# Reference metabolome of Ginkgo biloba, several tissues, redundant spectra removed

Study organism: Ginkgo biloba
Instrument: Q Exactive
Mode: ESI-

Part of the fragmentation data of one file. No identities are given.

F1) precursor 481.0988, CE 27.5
m/e:
165.018,327.072,121.028,109.028,193.013,153.018
RA:
100,58,12,6,6,6

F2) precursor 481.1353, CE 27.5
m/e:
163.039,119.049,319.082,93.033,481.135,137.023,155.034,111.044,145.028,83.049
RA:
100,99,65,33,28,27,20,11,9,4

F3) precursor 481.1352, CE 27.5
m/e:
163.039,119.049,319.082,93.033,481.135,137.023,155.034,111.044,145.028,83.049
RA:
100,99,69,32,29,26,19,11,10,5

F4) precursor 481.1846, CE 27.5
m/e:
125.023,481.184,231.066,193.013,463.089,59.012,151.002,283.024,355.068,165.018,275.057,89.023,178.997,167.034,445.206,71.012,437.110,57.033,137.023,96.959,153.018,191.035,255.029,139.039,101.023,107.012,83.012,233.045
RA:
100,98,80,63,44,30,28,24,24,24,20,20,19,17,17,16,16,13,12,11,10,10,10,9,9,9,9,8

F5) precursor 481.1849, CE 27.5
m/e:
481.184,445.208,101.023,313.166,71.012,161.045,59.012,85.028,73.028,125.023,89.023
RA:
100,58,8,6,6,5,4,4,4,3,2

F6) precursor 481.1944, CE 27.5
m/e:
131.081,349.225,331.214,393.215,99.080,220.134,289.193,139.112,237.136,173.103,124.039,193.123,375.204,437.205,108.044,177.128,195.114,136.039,307.202,112.087,143.081,481.196,114.055,156.077,101.059,249.135,274.145,251.092
RA:
100,85,85,83,69,49,43,39,35,34,28,21,20,20,18,18,14,11,11,10,9,9,9,9,9,8,8,8

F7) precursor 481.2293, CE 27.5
m/e:
421.208,59.012,89.023,71.012,259.155,101.023,179.055,193.013,119.034,127.075,87.007,113.023,115.039,125.023,151.002,319.045,161.044,175.004,271.098,85.028,305.162,301.034,341.053,96.959,463.089,153.018,143.034,178.998
RA:
100,86,51,42,33,27,27,27,26,25,23,19,17,17,15,14,13,13,9,8,7,7,7,7,7,6,6,6

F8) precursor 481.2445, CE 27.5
m/e:
481.244,153.018,109.028,345.229,151.003,327.217,179.034,383.185,309.207,135.044,443.207,125.023,108.020,61.987,81.033,247.207,265.217,72.992,123.007,399.143,152.010,111.007,291.197,231.140,421.116,124.015,463.231,95.012
RA:
100,43,37,27,14,12,9,9,7,7,6,5,5,5,4,4,4,4,3,3,3,3,3,3,3,2,2,2

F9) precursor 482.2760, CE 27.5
m/e:
61.987
RA:
100

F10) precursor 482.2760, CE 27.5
m/e:
61.987
RA:
100

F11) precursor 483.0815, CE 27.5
m/e:
96.959,483.082,395.065,394.057,393.050,403.125
RA:
100,56,8,6,6,4

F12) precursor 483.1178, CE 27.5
m/e:
167.070,483.118,122.036,96.959
RA:
100,34,8,6

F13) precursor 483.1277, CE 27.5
m/e:
285.041,447.151,176.011,89.023,153.019,109.028,165.054,293.088,59.013,71.012,483.132,125.023,241.050,240.043,101.023,149.044,286.044,93.033,96.959,233.065,224.047,73.028,213.056,99.007,185.059,205.123
RA:
100,55,34,22,22,18,17,17,17,15,11,11,10,9,7,7,6,6,5,5,5,5,5,4,4,4

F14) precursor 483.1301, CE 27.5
m/e:
305.067,125.023,483.130,137.023,165.018,167.034,139.039,179.034,317.067,423.128,231.066,219.066,59.012,109.028,177.018,149.023,111.044,273.077,177.054,221.045,164.011,151.039,123.007,191.034,261.077,261.113,203.034,367.141
RA:
100,92,80,56,31,30,27,25,22,22,21,19,18,18,17,13,11,11,9,9,9,8,8,7,7,7,6,6

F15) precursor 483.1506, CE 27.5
m/e:
75.007,152.995
RA:
100,6

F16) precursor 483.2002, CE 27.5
m/e:
483.200,447.224,75.007,423.131,315.181,101.023,71.012,73.028,367.139,113.023,89.023,59.012,161.044,85.028,152.995,448.227
RA:
100,48,38,15,7,5,5,5,5,4,3,3,3,2,2,2

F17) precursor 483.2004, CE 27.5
m/e:
483.201,447.224,423.130,89.023,59.012,71.012,149.044,75.007,101.023,113.023,367.141,73.028,99.007,448.229,119.034,191.055
RA:
100,64,24,19,15,12,9,8,7,6,6,5,4,3,3,3

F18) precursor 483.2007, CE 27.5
m/e:
61.987,291.182,483.197,423.224,447.224,101.023,59.012,152.995,71.012,73.028,85.028,78.958,113.023,423.135,161.044,89.023,367.137,83.012,447.090,99.007,72.991,287.127,75.007
RA:
100,76,75,69,50,38,33,33,31,18,17,17,16,16,15,13,9,9,8,7,6,5,4

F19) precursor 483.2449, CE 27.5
m/e:
423.224,59.012,89.023,71.012,101.023,119.034,113.023,179.055,161.044,85.028,424.229,143.034
RA:
100,79,66,39,29,28,19,18,7,6,5,4

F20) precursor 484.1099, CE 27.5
m/e:
61.987
RA:
100

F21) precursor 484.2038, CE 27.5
m/e:
61.987
RA:
100

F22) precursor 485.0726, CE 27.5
m/e:
485.073,303.051,189.018,125.023,215.035,187.039,243.030,285.040,137.023,441.082,230.022,198.031,315.051,214.026,167.034,213.019,397.091,109.028,229.013,188.047,301.036,304.022,259.025,317.031,423.072,199.040,165.019,242.022
RA:
100,29,29,22,19,17,17,16,16,12,10,10,9,9,9,8,8,8,8,8,7,7,7,7,7,6,6,6

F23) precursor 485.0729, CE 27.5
m/e:
485.072,96.959,305.067,125.023,189.018,303.050,137.023,215.035,187.039,243.030,285.040,109.028,165.018,167.034,317.031,441.081,259.024,301.036,230.021,179.034,229.014,219.065,214.027,202.027,198.031,397.092,315.051,227.035
RA:
100,92,56,55,34,24,22,20,18,18,17,15,14,13,13,12,11,10,10,10,10,10,9,8,8,8,7,7

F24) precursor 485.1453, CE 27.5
m/e:
305.067,125.023,137.023,165.018,179.034,139.039,167.034,219.066,109.028,343.083,485.146,221.045,164.010,203.034,177.018,177.055,123.007,306.070
RA:
100,49,21,18,15,14,14,11,9,9,7,7,6,6,5,5,4,4

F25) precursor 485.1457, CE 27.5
m/e:
305.067,125.023,137.023,165.018,167.034,139.039,219.066,179.034,109.028,96.959,343.082,485.146,221.045,177.055,175.039,164.010,111.044,151.039,203.035,306.071
RA:
100,48,19,16,14,12,12,12,11,8,7,7,6,6,5,5,5,4,4,4

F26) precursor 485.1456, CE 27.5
m/e:
305.067,125.023,137.023,165.018,139.039,179.034,167.034,219.066,343.083,109.028,221.045,485.145,111.044,164.011,177.019,151.039,175.039,177.055,203.034,123.008,138.031,261.077
RA:
100,53,21,18,14,14,14,14,9,9,8,6,6,6,5,5,4,4,4,4,4,4

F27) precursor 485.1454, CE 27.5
m/e:
305.067,425.203,125.023,137.023,71.012,101.023,59.012,165.018,293.161,167.034,179.034,139.039,89.023,219.066,113.023,109.028,343.082,161.045,73.028,85.028,221.045,485.149,99.007,164.010,83.012,177.019,175.039,177.054
RA:
100,79,51,19,18,17,15,14,14,14,13,12,12,11,9,9,8,8,8,8,7,6,5,5,5,5,4,4

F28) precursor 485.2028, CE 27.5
m/e:
59.012,73.028,101.023,71.012,113.023,89.023,143.045,128.034,96.959,272.089,119.034,254.078,83.012,161.045,126.037,85.028,99.055,311.115,210.087,467.160,123.044,74.023,143.034,179.045,149.044,425.183
RA:
100,47,41,39,28,26,22,17,17,16,10,10,10,9,9,8,7,6,5,5,5,5,5,5,4,4

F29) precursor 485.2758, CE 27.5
m/e:
155.034,93.033,137.023,111.044,59.012,485.275,329.233,83.049,269.212,287.223,81.033
RA:
100,90,76,29,14,13,13,12,9,5,5

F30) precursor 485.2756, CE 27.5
m/e:
155.034,93.033,111.044,137.023,83.049,329.233,59.012,61.987,269.212
RA:
100,87,47,39,14,12,7,6,5

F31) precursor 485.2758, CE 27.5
m/e:
155.034,93.033,111.044,137.023,83.049,329.234,59.012,269.212
RA:
100,90,47,38,12,11,7,4

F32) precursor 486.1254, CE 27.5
m/e:
61.987,367.140
RA:
100,7

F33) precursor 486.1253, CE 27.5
m/e:
61.987,367.140
RA:
100,6

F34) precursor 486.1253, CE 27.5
m/e:
61.987
RA:
100

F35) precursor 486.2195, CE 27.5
m/e:
61.987
RA:
100

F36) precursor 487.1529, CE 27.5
m/e:
205.050,161.060,133.065,61.987,121.065,163.076,207.066,107.049,217.123,281.119,119.049,363.199,245.118,279.138,407.184
RA:
100,61,36,14,11,9,9,8,8,7,7,5,5,4,4

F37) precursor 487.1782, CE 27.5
m/e:
145.061,146.045,127.050,128.034,102.055,191.055,109.039,145.014,341.109
RA:
100,28,18,14,10,7,6,6,5

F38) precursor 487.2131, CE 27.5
m/e:
487.213,243.102,61.987,347.723,429.131,466.957,301.847,62.021
RA:
100,16,10,5,4,4,3,3

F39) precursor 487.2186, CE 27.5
m/e:
59.012,89.023,71.012,179.055,119.034,101.023,113.023,161.045,427.197,61.987,143.034
RA:
100,44,25,19,17,17,12,8,7,6,5

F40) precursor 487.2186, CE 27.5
m/e:
59.012,427.198,61.987,71.012,161.045,101.023,113.023,85.028
RA:
100,24,23,10,9,8,5,5

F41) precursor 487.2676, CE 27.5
m/e:
405.265,219.139,427.247,361.276,451.133,191.143,116.927,359.260,406.268,331.264,407.145
RA:
100,37,14,14,14,8,7,6,5,5,4

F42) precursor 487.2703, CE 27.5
m/e:
151.003,125.023,81.033,487.271,152.010,107.013,123.007,108.020,95.012,65.997
RA:
100,24,22,18,15,10,10,8,7,4

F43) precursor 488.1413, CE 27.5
m/e:
351.145,61.987,177.055,425.146,149.060,59.012,72.992,305.140,71.012,239.056,193.050,289.145,307.155
RA:
100,63,46,36,34,19,13,12,8,6,6,5,5

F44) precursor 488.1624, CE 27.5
m/e:
146.045,102.055,128.034,145.061
RA:
100,36,27,14

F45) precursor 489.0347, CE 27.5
m/e:
241.002,96.959,489.035,247.025,159.044,203.035,409.077,87.007,327.087
RA:
100,76,40,31,21,20,7,5,4

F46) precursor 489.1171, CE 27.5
m/e:
453.140,435.130,407.135,393.119,363.145,317.139,375.109,335.151,169.050,287.129,231.139,349.130,230.094,305.140,331.119,259.134,454.145,229.123,59.012,135.044,137.023,207.102,320.090,167.107,389.123,303.126
RA:
100,61,37,27,19,14,13,11,11,10,10,9,9,7,7,6,6,5,5,5,5,5,4,4,4,4

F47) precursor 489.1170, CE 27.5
m/e:
453.140,435.130,407.135,393.119,363.145,375.108,317.139,169.050,335.150,349.129,287.129,231.139,230.094,259.134,59.012,331.119,207.102,454.144,305.140,320.091,97.028,229.123,289.144
RA:
100,60,35,26,17,12,11,10,10,10,10,8,7,6,6,6,5,5,5,5,4,4,4

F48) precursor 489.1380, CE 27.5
m/e:
351.145,245.154,217.159,333.135,407.135,80.915,181.122,289.145,263.165,59.012,352.148,379.140,99.044,151.076,215.144
RA:
100,39,34,24,20,14,7,7,6,6,5,5,5,4,4

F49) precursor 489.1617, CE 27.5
m/e:
183.065,99.044,57.033,168.042,125.023,101.023,153.018,59.012,153.055
RA:
100,50,44,26,20,14,12,11,5

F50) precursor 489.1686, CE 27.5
m/e:
217.123,152.995,261.113,165.091,209.082,78.958,175.039,431.222,243.102,161.060,147.080,95.049,282.700,349.220,59.013,77.870,53.082,62.092
RA:
100,90,66,43,43,41,40,30,24,23,18,17,15,15,12,12,12,11

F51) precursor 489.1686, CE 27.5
m/e:
217.123,152.995,261.113,165.091,209.082,78.958,175.039,431.222,243.102,161.060,147.080,95.049,282.700,349.220,59.013,77.870,53.082,62.092
RA:
100,90,66,43,43,41,40,30,24,23,18,17,15,15,12,12,12,11
